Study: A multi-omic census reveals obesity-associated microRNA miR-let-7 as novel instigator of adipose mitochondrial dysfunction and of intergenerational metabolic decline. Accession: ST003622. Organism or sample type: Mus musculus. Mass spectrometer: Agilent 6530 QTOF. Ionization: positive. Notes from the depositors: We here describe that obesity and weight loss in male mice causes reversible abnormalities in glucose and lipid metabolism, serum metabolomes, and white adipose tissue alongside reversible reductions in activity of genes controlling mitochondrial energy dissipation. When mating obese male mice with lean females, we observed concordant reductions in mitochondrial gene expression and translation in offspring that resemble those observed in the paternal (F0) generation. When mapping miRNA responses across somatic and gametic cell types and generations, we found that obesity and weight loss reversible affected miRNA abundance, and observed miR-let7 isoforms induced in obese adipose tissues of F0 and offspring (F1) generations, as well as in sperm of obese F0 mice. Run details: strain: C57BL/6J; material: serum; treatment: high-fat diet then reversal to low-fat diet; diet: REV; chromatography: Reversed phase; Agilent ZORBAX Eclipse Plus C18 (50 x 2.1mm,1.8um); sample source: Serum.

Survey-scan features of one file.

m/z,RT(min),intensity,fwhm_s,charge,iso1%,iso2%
180.989,3.15,1.2e3,16,-,-,-
263.076,3.15,1.9e3,16,-,-,-
145.048,3.15,1.2e3,3,-,-,-
140.962,3.16,1.2e3,2,-,-,-
234.949,3.16,6.9e2,3,-,-,-
959.964,3.16,1.5e3,32,-,-,-
183.987,3.16,1.1e3,31,-,-,-
245.149,3.16,9.8e2,8,-,-,-
944.994,3.16,6.7e2,20,-,-,-
151.035,3.17,1.4e3,13,-,-,-
195.994,3.17,1.2e3,12,-,-,-
181.987,3.17,9.9e2,10,-,-,-
152.022,3.17,7.0e2,1,-,-,-
97.969,3.18,3.4e3,83,-,-,-
146.073,3.18,1.1e3,13,-,-,-
176.127,3.18,1.1e3,4,-,-,-
142.054,3.18,9.4e2,12,-,-,-
159.004,3.18,1.8e3,3,-,-,-
61.039,3.18,9.1e2,11,-,-,-
181.988,3.18,8.9e2,15,-,-,-
234.028,3.19,1.1e3,4,-,-,-
144.034,3.19,1.0e3,3,-,-,-
139.967,3.19,1.3e3,3,-,-,-
139.964,3.20,1.6e3,19,-,-,-
84.960,3.20,1.4e3,10,-,-,-
245.151,3.20,7.2e2,2,-,-,-
263.078,3.20,1.9e3,4,-,-,-
177.107,3.20,8.6e2,3,-,-,-
113.963,3.20,7.5e2,7,-,-,-
108.961,3.21,1.0e3,1,-,-,-
154.968,3.22,1.5e3,17,-,-,-
152.026,3.22,7.3e2,4,-,-,-
184.986,3.23,1.2e3,9,-,-,-
130.086,3.23,7.0e2,4,-,-,-
294.017,3.23,7.8e2,4,-,-,-
197.999,3.24,8.0e2,2,-,-,-
223.991,3.24,1.5e3,4,-,-,-
171.994,3.24,8.1e2,8,-,-,-
91.505,3.24,7.4e2,20,-,-,-
207.984,3.25,1.2e3,14,-,-,-
183.985,3.25,8.8e2,2,-,-,-
123.054,3.25,7.8e2,2,-,-,-
88.509,3.25,7.2e2,13,-,-,-
96.961,3.25,9.6e2,16,-,-,-
224.128,3.26,1.2e3,20,-,-,-
103.039,3.26,7.4e2,15,-,-,-
100.155,3.26,7.2e2,4,-,-,-
167.012,3.26,1.6e3,54,-,-,-
655.165,3.26,7.4e2,4,-,-,-
257.967,3.27,7.3e2,6,-,-,-
156.043,3.28,1.7e3,6,-,-,-
269.114,3.28,8.2e2,4,-,-,-
136.053,3.28,2.0e3,4,-,-,-
203.089,3.28,1.3e3,3,-,-,-
193.928,3.28,7.0e2,16,-,-,-
144.063,3.29,2.0e3,2,-,-,-
140.962,3.29,9.7e2,10,-,-,-
419.314,3.29,9.4e2,15,-,-,-
207.989,3.29,7.8e2,3,-,-,-
170.081,3.29,1.8e3,3,-,-,-
130.966,3.30,1.3e3,37,-,-,-
186.075,3.30,7.8e2,19,-,-,-
159.004,3.31,1.4e3,4,-,-,-
149.987,3.31,8.9e2,11,-,-,-
213.085,3.31,7.4e2,4,-,-,-
56.942,3.31,7.4e2,2,-,-,-
61.038,3.31,7.0e2,8,-,-,-
197.995,3.32,8.0e2,7,-,-,-
224.127,3.32,1.5e3,10,-,-,-
245.148,3.32,1.5e3,9,-,-,-
263.076,3.32,1.1e3,2,-,-,-
207.985,3.33,9.5e2,3,-,-,-
298.116,3.34,8.3e2,3,-,-,-
160.104,3.34,7.5e2,2,-,-,-
192.066,3.34,1.7e3,4,-,-,-
336.071,3.34,1.4e3,4,-,-,-
181.987,3.34,8.2e2,10,-,-,-
433.152,3.34,7.0e2,2,-,-,-
320.096,3.35,3.4e3,3,1,14,-
156.042,3.35,2.2e3,10,-,-,-
694.140,3.35,1.2e3,3,1,37,-
298.113,3.35,9.8e2,3,-,-,-
180.988,3.35,8.2e2,2,-,-,-
72.937,3.35,7.6e2,23,-,-,-
116.072,3.35,7.0e2,5,-,-,-
124.086,3.36,1.2e3,16,-,-,-
131.932,3.36,6.9e2,2,-,-,-
184.985,3.37,1.2e3,32,-,-,-
146.072,3.37,8.5e2,2,-,-,-
371.188,3.37,1.1e3,5,-,-,-
59.060,3.37,7.6e2,2,-,-,-
136.052,3.38,2.1e3,8,-,-,-
159.968,3.38,1.3e3,42,-,-,-
371.194,3.38,1.1e3,3,-,-,-
183.988,3.38,9.8e2,8,-,-,-
113.963,3.38,9.3e2,8,-,-,-
944.990,3.38,6.7e2,6,-,-,-
186.968,3.39,7.3e2,6,-,-,-
207.989,3.39,1.0e3,3,-,-,-
180.992,3.39,9.5e2,4,-,-,-
367.149,3.40,3.9e3,3,-,-,-
223.992,3.40,1.7e3,11,-,-,-
91.506,3.40,8.5e2,2,-,-,-
143.957,3.40,7.4e2,3,-,-,-
263.077,3.41,1.3e3,8,-,-,-
207.984,3.41,8.9e2,7,-,-,-
152.027,3.42,9.8e2,5,-,-,-
119.087,3.42,6.8e2,24,-,-,-
128.068,3.42,7.9e2,3,-,-,-
139.966,3.43,1.2e3,3,-,-,-
149.985,3.43,9.8e2,5,-,-,-
716.124,3.43,6.8e2,9,-,-,-
102.127,3.44,1.1e3,14,-,-,-
195.993,3.44,1.4e3,17,-,-,-
100.156,3.44,9.7e2,8,-,-,-
505.225,3.45,3.7e3,3,1,20,-
130.044,3.45,9.8e2,2,-,-,-
156.971,3.45,8.2e2,3,-,-,-
151.035,3.45,1.2e3,18,-,-,-
392.165,3.45,9.9e2,2,-,-,-
188.070,3.47,2.5e3,1,-,-,-
378.134,3.47,1.9e3,3,-,-,-
254.058,3.47,8.5e2,2,-,-,-
266.012,3.48,3.1e3,4,1,20,-
385.085,3.48,2.0e3,2,-,-,-
550.157,3.48,1.7e3,2,-,-,-
150.063,3.48,1.5e3,2,-,-,-
401.125,3.48,8.9e2,2,-,-,-
534.191,3.48,1.2e3,2,-,-,-
369.111,3.48,1.1e3,3,-,-,-
572.144,3.48,1.0e3,3,1,53,-
204.043,3.48,9.3e2,2,-,-,-
520.198,3.48,7.8e2,2,-,-,-
148.079,3.48,7.4e2,2,-,-,-
795.435,3.48,7.4e2,2,-,-,-
407.066,3.48,7.1e2,3,-,-,-
210.051,3.49,2.2e3,3,-,-,-
250.038,3.49,1.3e3,3,-,-,-
265.818,3.49,1.2e3,3,3,61,-
79.057,3.49,9.0e2,2,-,-,-
223.987,3.50,1.1e3,2,-,-,-
923.261,3.50,7.2e2,3,-,-,-
262.166,3.51,8.4e2,2,-,-,-
305.084,3.51,1.4e3,4,-,-,-
321.057,3.51,7.6e2,3,-,-,-
223.990,3.53,1.1e3,2,-,-,-
197.996,3.53,6.8e2,3,-,-,-
106.086,3.53,3.5e3,3,-,-,-
149.985,3.53,8.7e2,2,-,-,-
160.075,3.53,6.8e2,7,-,-,-
156.044,3.54,1.6e3,8,-,-,-
123.056,3.54,7.9e2,3,-,-,-
149.988,3.54,7.8e2,9,-,-,-
119.087,3.54,6.9e2,2,-,-,-
194.118,3.55,3.0e3,3,-,-,-
173.079,3.55,1.0e3,4,-,-,-
152.025,3.55,7.0e2,2,-,-,-
257.970,3.55,6.7e2,4,-,-,-
124.086,3.55,9.5e2,13,-,-,-
151.091,3.55,7.8e2,3,-,-,-
159.967,3.56,1.2e3,26,-,-,-
140.961,3.56,7.8e2,8,-,-,-
144.035,3.56,7.2e2,2,-,-,-
76.040,3.56,3.7e3,2,-,-,-
263.078,3.56,1.0e3,7,-,-,-
102.126,3.56,8.5e2,2,-,-,-
433.671,3.57,4.0e3,2,2,51,-
265.079,3.57,3.6e3,3,-,-,-
417.701,3.57,2.9e3,2,2,48,-
425.687,3.57,2.2e3,3,2,62,-
117.057,3.57,1.7e3,4,-,-,-
128.057,3.57,1.6e3,2,-,-,-
99.043,3.57,1.0e3,3,-,-,-
199.989,3.57,8.6e2,4,-,-,-
279.465,3.57,7.4e2,2,-,-,-
327.050,3.57,6.7e2,1,-,-,-
373.035,3.57,3.7e3,2,1,18,-
243.098,3.57,3.4e3,2,-,-,-
117.054,3.57,2.7e3,2,-,-,-
866.337,3.57,1.6e3,1,1,34,-
487.743,3.57,1.5e3,2,-,-,-
419.194,3.57,1.3e3,2,-,-,-
488.239,3.57,1.2e3,2,-,-,-
555.276,3.57,1.1e3,2,-,-,-
81.034,3.57,8.4e2,2,-,-,-
258.141,3.57,7.5e2,2,-,-,-
186.078,3.57,7.0e2,2,-,-,-
433.170,3.58,1.6e3,2,-,-,-
179.032,3.58,7.8e2,2,-,-,-
499.054,3.58,6.8e2,2,-,-,-
237.087,3.58,3.9e3,2,-,-,-
328.139,3.58,3.6e3,7,-,-,-
130.046,3.58,1.0e3,6,-,-,-
310.131,3.58,9.3e2,5,-,-,-
257.097,3.58,8.0e2,2,-,-,-
393.137,3.58,6.8e2,3,-,-,-
139.965,3.59,1.1e3,22,-,-,-
223.988,3.59,1.0e3,3,-,-,-
378.144,3.59,8.6e2,3,-,-,-
441.297,3.59,7.2e2,7,-,-,-
